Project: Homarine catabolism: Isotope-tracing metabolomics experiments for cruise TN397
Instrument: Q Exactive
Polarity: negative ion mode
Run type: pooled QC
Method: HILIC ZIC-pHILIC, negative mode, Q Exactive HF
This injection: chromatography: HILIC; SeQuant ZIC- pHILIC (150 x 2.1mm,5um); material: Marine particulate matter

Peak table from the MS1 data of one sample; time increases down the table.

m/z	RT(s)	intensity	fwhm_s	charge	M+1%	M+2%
149.046	376	2.9e5	14	-	-	-
160.062	376	2.8e5	5	-	-	-
84.019	376	2.6e5	5	-	-	-
121.040	376	2.4e5	23	-	-	-
179.057	376	2.4e5	5	-	-	-
162.078	376	2.4e5	6	-	-	-
161.083	376	2.3e5	8	-	-	-
161.046	376	2.1e5	5	-	-	-
184.063	376	2.1e5	6	-	-	-
174.078	376	2.1e5	6	-	-	-
148.062	376	1.8e5	5	-	-	-
152.046	376	1.8e5	5	-	-	-
113.035	376	1.8e5	24	-	-	-
140.046	376	1.7e5	16	-	-	-
178.062	376	1.6e5	5	-	-	-
190.073	376	1.6e5	20	-	-	-
146.035	376	1.5e5	12	-	-	-
166.062	376	1.4e5	7	-	-	-
126.066	376	1.3e5	3	-	-	-
139.051	376	1.2e5	6	-	-	-
215.105	376	1.2e5	5	-	-	-
193.073	376	1.2e5	6	-	-	-
137.046	376	1.2e5	6	-	-	-
154.062	376	1.2e5	7	-	-	-
164.046	376	1.1e5	7	-	-	-
80.024	376	1.1e5	6	-	-	-
110.071	376	1.0e5	4	-	-	-
115.050	376	1.0e5	11	-	-	-
110.024	376	9.7e4	8	-	-	-
192.089	376	9.3e4	6	-	-	-
139.062	376	9.0e4	10	-	-	-
108.032	376	8.9e4	8	-	-	-
101.035	376	8.7e4	7	-	-	-
150.030	376	8.2e4	15	-	-	-
243.100	376	7.8e4	10	-	-	-
126.030	376	7.5e4	10	-	-	-
179.093	376	7.4e4	13	-	-	-
141.066	376	7.2e4	11	-	-	-
178.073	376	7.2e4	11	-	-	-
180.077	376	6.5e4	9	-	-	-
191.057	376	6.3e4	24	-	-	-
116.034	376	6.1e4	49	-	-	-
61.008	376	6.0e4	11	-	-	-
207.089	376	5.9e4	8	-	-	-
141.030	376	5.5e4	21	-	-	-
61.027	377	1.3e5	18	-	-	-
72.992	377	1.1e5	23	-	-	-
100.003	377	8.9e4	4	-	-	-
125.046	377	6.2e4	10	-	-	-
176.046	377	4.5e4	10	-	-	-
117.055	377	4.1e4	11	-	-	-
136.040	378	2.1e5	21	-	-	-
172.007	379	2.2e5	16	-	-	-
68.024	379	7.3e4	20	-	-	-
238.128	379	7.1e4	13	-	-	-
228.070	380	4.7e4	29	-	-	-
188.094	381	8.8e4	61	-	-	-
109.941	381	4.8e4	37	-	-	-
107.049	381	4.9e4	7	-	-	-
83.043	382	5.9e4	32	-	-	-
229.085	382	5.1e4	6	-	-	-
149.054	382	4.8e4	6	-	-	-
170.047	384	5.0e4	9	-	-	-
95.068	385	6.2e4	21	-	-	-
80.011	385	4.6e4	9	-	-	-
61.018	387	2.3e5	19	-	-	-
61.002	387	1.4e5	6	-	-	-
199.170	387	4.3e4	4	-	-	-
228.089	389	7.8e4	38	-	-	-
199.062	389	5.2e4	9	-	-	-
239.113	389	4.5e4	14	-	-	-
84.027	391	9.5e4	17	-	-	-
251.079	391	7.9e4	22	-	-	-
174.067	391	7.6e4	24	-	-	-
119.048	391	4.2e4	16	-	-	-
82.048	391	4.2e4	16	-	-	-
122.035	391	4.2e5	24	-	-	-
149.046	391	2.1e5	32	-	-	-
146.046	391	6.6e4	10	-	-	-
230.105	391	6.1e4	19	-	-	-
96.044	391	5.8e4	14	-	-	-
110.071	391	4.8e4	6	-	-	-
148.070	391	4.7e4	8	-	-	-
131.044	392	7.2e4	26	-	-	-
221.155	392	4.7e4	32	-	-	-
243.062	394	3.0e5	19	-	-	-
214.081	394	1.0e5	36	-	-	-
151.039	394	6.4e4	25	-	-	-
87.044	395	4.5e5	160	-	-	-
293.177	395	6.1e4	28	-	-	-
178.062	395	5.4e4	20	-	-	-
189.089	395	4.4e4	12	-	-	-
79.956	395	4.3e4	11	-	-	-
76.003	396	1.4e5	14	-	-	-
117.020	396	1.1e5	17	-	-	-
85.040	396	9.2e4	10	-	-	-
137.046	396	7.9e4	24	-	-	-
82.960	396	6.9e4	57	-	-	-
119.035	396	6.8e4	36	-	-	-
93.020	396	6.3e4	20	-	-	-
199.170	396	6.0e4	15	-	-	-
211.074	396	5.9e4	28	-	-	-
147.030	396	5.7e4	12	-	-	-
97.003	396	5.2e4	10	-	-	-
224.094	396	4.9e4	15	-	-	-
185.046	396	4.7e4	5	-	-	-
111.019	397	4.2e5	33	-	-	-
85.003	397	4.7e4	7	-	-	-
306.058	398	1.0e5	18	-	-	-
61.027	398	9.0e4	14	-	-	-
61.005	398	8.6e4	6	-	-	-
61.036	399	1.2e5	28	-	-	-
150.030	399	7.4e4	15	-	-	-
154.061	400	5.3e4	7	-	-	-
108.044	400	5.2e4	13	-	-	-
78.966	401	5.2e4	22	-	-	-
191.057	401	4.8e4	12	-	-	-
170.047	401	4.1e4	9	-	-	-
129.055	401	4.8e4	12	-	-	-
120.019	402	9.5e4	33	-	-	-
93.045	402	7.8e4	67	-	-	-
68.024	402	7.5e4	13	-	-	-
61.043	402	7.1e4	46	-	-	-
96.019	402	5.5e4	12	-	-	-
77.969	402	5.1e4	98	-	-	-
164.057	402	5.0e4	7	-	-	-
126.030	402	4.6e4	16	-	-	-
214.081	404	9.8e4	41	-	-	-
61.027	405	8.0e4	8	-	-	-
201.089	406	5.2e4	26	-	-	-
159.077	408	6.6e4	40	-	-	-
116.024	409	1.5e5	16	-	-	-
117.020	409	8.9e4	7	-	-	-
115.005	409	5.5e4	7	-	-	-
173.957	409	5.0e4	14	-	-	-
235.954	409	4.8e4	22	-	-	-
189.089	410	5.3e4	11	-	-	-
169.098	411	1.9e5	153	-	-	-
68.024	411	6.4e4	13	-	-	-
87.019	411	5.5e4	26	-	-	-
80.011	411	5.0e4	14	-	-	-
61.011	411	4.2e4	7	-	-	-
206.046	411	4.1e4	9	-	-	-
61.002	412	1.5e5	8	-	-	-
170.996	412	9.3e4	31	-	-	-
93.028	412	5.9e4	56	-	-	-
78.918	412	4.9e4	15	-	-	-
238.128	412	4.9e4	28	-	-	-
194.906	412	4.2e4	19	-	-	-
154.947	413	8.8e4	32	-	-	-
110.071	413	5.3e4	5	-	-	-
122.035	414	3.9e5	16	-	-	-
61.027	414	8.5e4	9	-	-	-
176.057	414	6.2e4	7	-	-	-
196.063	414	5.6e4	19	-	-	-
134.059	414	5.4e4	6	-	-	-
179.057	414	5.2e4	8	-	-	-
121.059	414	4.6e4	10	-	-	-
146.046	414	4.4e4	9	-	-	-
116.034	415	4.2e4	8	-	-	-
154.061	416	6.1e4	7	-	-	-
172.957	417	3.2e5	30	-	-	-
147.030	419	4.7e4	19	-	-	-
76.969	420	4.4e5	5	-	-	-
122.035	422	2.5e5	5	-	-	-
61.027	422	1.1e5	14	-	-	-
146.055	422	5.0e4	16	-	-	-
140.985	422	4.6e4	12	-	-	-
143.035	423	4.7e4	7	-	-	-
102.055	424	1.8e5	456	-	-	-
226.936	424	4.6e4	9	-	-	-
135.030	425	3.7e5	15	-	-	-
106.980	425	2.3e5	7	-	-	-
336.080	425	8.7e4	12	-	-	-
272.972	425	7.2e4	6	-	-	-
191.093	425	6.8e4	23	-	-	-
79.956	426	2.7e5	12	-	-	-
159.029	426	1.9e5	14	-	-	-
129.018	426	5.0e4	8	-	-	-
146.972	426	4.1e4	6	-	-	-
125.990	427	1.6e5	8	-	-	-
149.046	427	1.6e5	16	-	-	-
150.030	427	5.3e4	5	-	-	-
155.035	427	4.7e4	11	-	-	-
122.035	428	3.3e5	5	-	-	-
137.046	428	7.3e4	6	-	-	-
471.944	428	6.4e4	28	-	-	-
179.057	428	6.1e4	10	-	-	-
109.941	428	5.7e4	16	-	-	-
114.055	429	4.3e4	6	-	-	-
150.017	430	6.3e4	7	-	-	-
61.004	430	6.2e4	16	-	-	-
238.128	431	4.1e4	7	-	-	-
293.177	431	4.1e4	7	-	-	-
298.957	432	1.5e5	28	-	-	-
148.043	432	1.2e5	17	-	-	-
178.062	432	5.0e4	10	-	-	-
103.039	433	6.6e4	11	-	-	-
117.091	433	5.8e4	86	-	-	-
302.001	433	4.8e4	11	-	-	-
230.105	433	4.4e4	14	-	-	-
131.035	434	4.0e5	5	-	-	-
201.078	434	9.7e4	3	-	-	-
121.059	434	5.4e4	6	-	-	-
80.024	434	5.3e4	23	-	-	-
203.093	434	5.3e4	8	-	-	-
96.044	434	4.9e4	8	-	-	-
154.061	434	4.5e4	6	-	-	-
193.073	434	4.2e4	10	-	-	-
116.034	434	4.2e4	18	-	-	-
129.055	434	4.0e4	10	-	-	-
130.040	435	3.8e5	13	-	-	-
122.035	435	3.2e5	7	-	-	-
216.089	435	7.9e4	12	-	-	-
204.089	435	7.1e4	17	-	-	-
110.024	435	6.0e4	16	-	-	-
171.138	435	5.0e4	6	-	-	-
85.040	435	4.9e4	10	-	-	-
112.014	435	4.6e4	22	-	-	-
151.039	435	4.0e4	25	-	-	-
99.055	437	4.4e4	16	-	-	-
157.012	438	5.1e4	33	-	-	-
228.070	440	5.2e4	22	-	-	-
139.016	441	3.5e5	17	-	-	-
79.029	441	5.9e4	17	-	-	-
226.083	441	4.6e4	13	-	-	-
61.005	442	7.5e4	13	-	-	-
109.051	442	7.4e4	6	-	-	-
109.005	442	7.2e4	17	-	-	-
210.079	442	6.5e4	39	-	-	-
101.035	442	5.7e4	44	-	-	-
150.030	442	5.6e4	11	-	-	-
93.045	442	5.2e4	10	-	-	-
188.057	443	4.2e4	4	-	-	-
155.001	443	4.2e4	7	-	-	-
78.966	443	4.0e4	13	-	-	-
61.043	444	4.6e4	7	-	-	-
214.081	444	9.9e4	26	-	-	-
112.039	445	7.2e4	41	-	-	-
239.140	445	6.0e4	23	-	-	-
146.055	445	5.2e4	18	-	-	-
84.044	445	4.6e4	7	-	-	-
61.002	446	2.7e5	6	-	-	-
61.028	446	5.3e4	9	-	-	-
151.039	447	6.0e4	5	-	-	-
167.057	448	1.7e5	217	-	-	-
119.034	448	5.8e4	10	-	-	-
123.019	450	5.5e4	9	-	-	-
122.975	452	6.7e4	37	-	-	-
93.045	452	4.9e4	11	-	-	-
171.138	453	5.6e4	45	-	-	-
272.973	453	4.9e4	5	-	-	-
188.057	453	4.9e4	14	-	-	-
78.966	453	4.5e4	9	-	-	-
157.012	454	5.2e4	5	-	-	-
61.017	454	4.4e5	15	-	-	-
248.767	454	5.1e4	17	-	-	-
211.912	454	4.7e4	12	-	-	-
61.027	456	8.2e4	5	-	-	-
114.935	456	7.3e4	35	-	-	-
115.006	456	4.0e4	4	-	-	-
284.268	457	5.8e4	25	-	-	-
183.067	457	4.9e4	11	-	-	-
79.029	457	4.7e4	7	-	-	-
190.073	458	9.1e4	42	-	-	-
110.024	458	5.5e4	35	-	-	-
201.078	458	4.9e4	14	-	-	-
99.055	458	4.6e4	7	-	-	-
115.029	458	4.1e4	17	-	-	-
143.071	458	4.0e4	6	-	-	-
179.057	458	4.0e4	13	-	-	-
137.940	459	2.0e5	103	-	-	-
95.975	459	8.5e4	21	-	-	-
155.082	459	5.3e4	12	-	-	-
194.906	459	4.7e4	15	-	-	-
199.170	460	4.2e4	21	-	-	-
162.042	461	2.4e5	23	-	-	-
208.110	461	9.3e4	11	-	-	-
215.010	461	4.8e4	14	-	-	-
154.947	462	1.1e5	17	-	-	-
146.045	462	1.1e5	11	-	-	-
150.016	462	6.0e4	19	-	-	-
61.004	463	8.0e4	14	-	-	-
302.001	464	9.6e4	15	-	-	-
180.052	464	9.2e4	14	-	-	-
138.030	464	8.4e4	34	-	-	-
235.954	465	5.2e4	14	-	-	-
123.019	465	5.2e4	6	-	-	-
337.907	465	4.8e4	6	-	-	-
172.957	465	3.1e5	18	-	-	-
61.027	465	1.0e5	40	-	-	-
93.000	465	4.0e4	12	-	-	-
214.081	466	1.0e5	17	-	-	-
155.001	466	6.1e4	14	-	-	-
203.082	467	1.0e5	14	-	-	-
117.045	467	4.0e4	7	-	-	-
293.177	468	4.5e4	15	-	-	-
80.011	469	5.3e4	12	-	-	-
91.039	470	6.3e4	30	-	-	-
61.002	473	1.2e5	8	-	-	-
119.024	475	1.1e5	7	-	-	-
200.094	475	7.5e4	11	-	-	-
201.078	475	5.5e4	10	-	-	-
169.051	475	5.1e4	7	-	-	-
158.072	475	4.8e4	9	-	-	-
78.966	475	4.7e4	13	-	-	-
239.106	475	4.1e4	24	-	-	-
66.009	475	4.2e5	14	-	-	-
122.035	475	3.9e5	14	-	-	-
76.987	475	3.3e5	4	-	-	-
130.040	475	2.9e5	19	-	-	-
108.019	475	2.8e5	12	-	-	-
162.067	475	1.9e5	13	-	-	-
84.019	475	1.8e5	6	-	-	-
135.067	475	1.8e5	5	-	-	-
160.062	475	1.8e5	5	-	-	-
149.046	475	1.7e5	13	-	-	-
94.040	475	1.5e5	9	-	-	-
202.073	475	1.0e5	6	-	-	-
179.057	475	9.1e4	7	-	-	-
216.089	475	8.9e4	14	-	-	-
151.062	475	8.5e4	10	-	-	-
85.040	475	8.1e4	22	-	-	-
137.046	475	7.8e4	14	-	-	-
150.030	475	7.7e4	17	-	-	-
164.046	475	7.1e4	6	-	-	-
93.045	475	6.9e4	16	-	-	-
203.094	475	6.8e4	7	-	-	-
148.062	475	6.7e4	26	-	-	-
94.004	475	6.0e4	6	-	-	-
178.062	475	5.9e4	12	-	-	-
183.067	475	5.8e4	16	-	-	-
204.089	475	5.6e4	8	-	-	-
191.093	475	5.1e4	7	-	-	-
125.071	475	4.6e4	11	-	-	-
147.030	475	4.5e4	6	-	-	-
116.034	476	5.5e4	16	-	-	-
99.055	476	4.7e4	8	-	-	-
124.058	477	4.0e4	8	-	-	-
88.039	478	7.2e4	8	-	-	-
79.956	478	5.0e4	12	-	-	-
102.055	479	2.1e5	82	-	-	-
108.039	479	9.7e4	19	-	-	-
112.039	479	7.1e4	10	-	-	-
82.960	479	6.9e4	24	-	-	-
138.022	480	5.3e4	12	-	-	-
174.067	480	5.1e4	16	-	-	-
213.074	481	1.2e5	14	-	-	-
139.050	481	8.2e4	26	-	-	-
172.062	482	1.8e5	14	-	-	-
214.080	482	1.1e5	25	-	-	-
80.011	482	5.6e4	5	-	-	-
301.684	483	7.7e4	16	-	-	-
140.046	483	7.4e4	9	-	-	-
121.059	483	7.2e4	9	-	-	-
123.019	483	6.4e4	12	-	-	-
80.954	483	6.2e4	5	-	-	-
173.093	484	8.0e4	9	-	-	-
180.842	484	3.7e5	39	-	-	-
195.998	484	1.7e5	11	-	-	-
277.922	484	1.6e5	9	-	-	-
197.996	484	1.6e5	8	-	-	-
87.019	484	8.6e4	53	-	-	-
95.060	484	5.3e4	4	-	-	-
284.268	485	5.4e4	9	-	-	-
129.030	485	4.9e4	16	-	-	-
305.680	486	7.0e4	12	-	-	-
157.012	486	5.9e4	8	-	-	-
101.060	487	2.2e5	90	-	-	-
78.931	487	7.3e4	12	-	-	-
184.822	488	1.8e5	30	-	-	-
275.925	488	1.1e5	9	-	-	-
266.090	488	1.0e5	14	-	-	-
179.844	488	4.8e4	10	-	-	-
66.009	490	3.2e5	19	-	-	-
61.036	490	1.3e5	26	-	-	-
104.024	490	8.0e4	15	-	-	-
164.046	490	7.1e4	8	-	-	-
292.005	491	1.2e5	30	-	-	-
135.030	491	1.1e5	15	-	-	-
137.046	491	6.1e4	8	-	-	-
199.170	491	5.4e4	7	-	-	-
80.877	492	2.1e5	10	-	-	-
78.881	492	1.7e5	20	-	-	-
80.954	492	1.3e5	19	-	-	-
78.954	492	1.3e5	29	-	-	-
303.682	492	1.2e5	45	-	-	-
226.924	492	6.2e4	51	-	-	-
61.027	493	1.4e5	12	-	-	-
96.984	493	1.1e5	58	-	-	-
78.955	493	9.0e4	11	-	-	-
61.115	494	3.1e5	50	-	-	-
290.007	494	9.5e4	36	-	-	-
356.876	494	6.1e4	6	-	-	-
141.922	494	5.4e4	9	-	-	-
267.074	494	3.8e5	16	-	-	-
303.887	494	2.3e5	9	-	-	-
61.043	495	7.1e4	12	-	-	-
154.087	495	6.4e4	19	-	-	-
182.824	496	3.9e5	33	-	-	-
